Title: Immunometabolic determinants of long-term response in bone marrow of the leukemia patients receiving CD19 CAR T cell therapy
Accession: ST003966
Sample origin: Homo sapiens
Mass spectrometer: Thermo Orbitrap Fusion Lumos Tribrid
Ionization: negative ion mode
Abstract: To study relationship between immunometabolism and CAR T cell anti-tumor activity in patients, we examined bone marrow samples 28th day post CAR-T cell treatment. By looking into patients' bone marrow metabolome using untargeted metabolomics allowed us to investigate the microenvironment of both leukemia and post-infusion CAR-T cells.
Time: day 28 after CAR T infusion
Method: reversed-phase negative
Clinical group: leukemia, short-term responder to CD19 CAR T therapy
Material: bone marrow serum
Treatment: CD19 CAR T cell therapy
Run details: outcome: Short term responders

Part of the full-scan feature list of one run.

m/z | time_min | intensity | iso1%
102.949 | 0.04 | 5.2e6 | -
476.776 | 0.04 | 2.1e6 | 14
386.841 | 0.04 | 1.5e6 | -
622.707 | 0.04 | 1.5e6 | -
188.933 | 0.04 | 1.4e6 | -
416.797 | 0.05 | 2.0e6 | 17
344.867 | 0.06 | 2.0e6 | 12
326.830 | 0.07 | 1.4e6 | 10
453.787 | 0.10 | 1.6e6 | 12
116.929 | 0.13 | 6.2e6 | -
307.856 | 0.13 | 3.7e6 | -
235.926 | 0.30 | 9.2e6 | -
207.931 | 0.30 | 2.7e6 | -
352.854 | 0.30 | 2.0e6 | 9
225.897 | 0.30 | 1.4e6 | 4
116.929 | 0.38 | 1.0e7 | -
145.931 | 0.38 | 2.3e6 | -
198.936 | 0.77 | 6.9e6 | -
160.976 | 0.81 | 1.3e6 | -
272.959 | 0.85 | 5.5e6 | 29
288.937 | 0.85 | 2.8e6 | 15
275.906 | 0.85 | 2.1e6 | 16
130.984 | 0.85 | 2.0e6 | 3
158.979 | 0.86 | 1.2e7 | 11
174.956 | 0.86 | 5.3e6 | 3
115.921 | 0.88 | 1.4e6 | -
226.966 | 0.89 | 4.8e6 | 12
294.953 | 0.89 | 3.7e6 | 14
334.911 | 0.89 | 1.4e6 | -
362.941 | 0.90 | 7.2e6 | 17
566.903 | 0.90 | 3.1e6 | 22
634.891 | 0.90 | 2.8e6 | 22
430.929 | 0.90 | 2.7e6 | 19
498.916 | 0.90 | 2.5e6 | 23
582.881 | 0.90 | 1.8e6 | 10
514.893 | 0.90 | 1.7e6 | 11
378.918 | 0.90 | 1.7e6 | -
446.906 | 0.90 | 1.4e6 | -
702.879 | 0.91 | 2.2e6 | 26
770.866 | 0.91 | 1.7e6 | 27
650.868 | 0.91 | 1.6e6 | -
718.856 | 0.91 | 1.6e6 | -
747.869 | 0.92 | 1.4e6 | 31
781.864 | 0.93 | 1.3e6 | 24
928.835 | 0.96 | 2.0e7 | 16
944.809 | 0.96 | 5.2e6 | 20
622.892 | 0.96 | 4.3e6 | -
630.881 | 0.96 | 1.5e6 | 18
978.803 | 0.96 | 1.4e6 | -
724.873 | 0.97 | 6.2e7 | 13
792.860 | 0.97 | 4.9e7 | 13
860.848 | 0.97 | 3.4e7 | 15
690.880 | 0.97 | 1.6e7 | 14
996.823 | 0.97 | 1.2e7 | 16
876.822 | 0.97 | 7.8e6 | 20
793.362 | 0.97 | 5.5e6 | 121
657.388 | 0.97 | 2.8e6 | -
835.343 | 0.97 | 2.5e6 | 82
910.815 | 0.97 | 2.1e6 | 29
1140.784 | 0.97 | 2.1e6 | 29
971.318 | 0.97 | 1.7e6 | 70
1234.777 | 0.97 | 1.6e6 | -
1174.778 | 0.97 | 1.5e6 | 36
1099.305 | 0.97 | 1.5e6 | -
178.296 | 0.97 | 1.4e6 | -
1268.772 | 0.97 | 1.4e6 | 21
1087.473 | 0.97 | 1.3e6 | -
656.886 | 0.98 | 6.9e7 | 12
112.986 | 0.98 | 5.7e7 | 3
758.867 | 0.98 | 2.0e7 | 14
826.854 | 0.98 | 1.8e7 | 16
894.842 | 0.98 | 1.3e7 | 14
800.848 | 0.98 | 9.9e6 | 22
834.842 | 0.98 | 9.9e6 | 21
732.860 | 0.98 | 9.6e6 | 18
766.854 | 0.98 | 9.3e6 | -
868.835 | 0.98 | 8.4e6 | 24
962.829 | 0.98 | 7.7e6 | 19
698.867 | 0.98 | 7.5e6 | -
1064.810 | 0.98 | 7.5e6 | 19
902.829 | 0.98 | 6.7e6 | 26
759.368 | 0.98 | 5.9e6 | 47
936.822 | 0.98 | 5.7e6 | 26
1030.816 | 0.98 | 5.3e6 | 18
827.356 | 0.98 | 5.3e6 | 55
725.375 | 0.98 | 5.1e6 | -
970.816 | 0.98 | 5.0e6 | 23
1132.797 | 0.98 | 4.9e6 | 20
861.350 | 0.98 | 4.7e6 | 107
691.381 | 0.98 | 4.0e6 | 55
1004.810 | 0.98 | 3.9e6 | 24
895.343 | 0.98 | 3.7e6 | 13
1038.804 | 0.98 | 3.7e6 | 27
1098.803 | 0.98 | 3.5e6 | 22
1012.797 | 0.98 | 3.3e6 | 23
929.337 | 0.98 | 3.2e6 | 96
963.331 | 0.98 | 2.9e6 | -
767.356 | 0.98 | 2.9e6 | 22
801.349 | 0.98 | 2.9e6 | 77
869.336 | 0.98 | 2.8e6 | 74
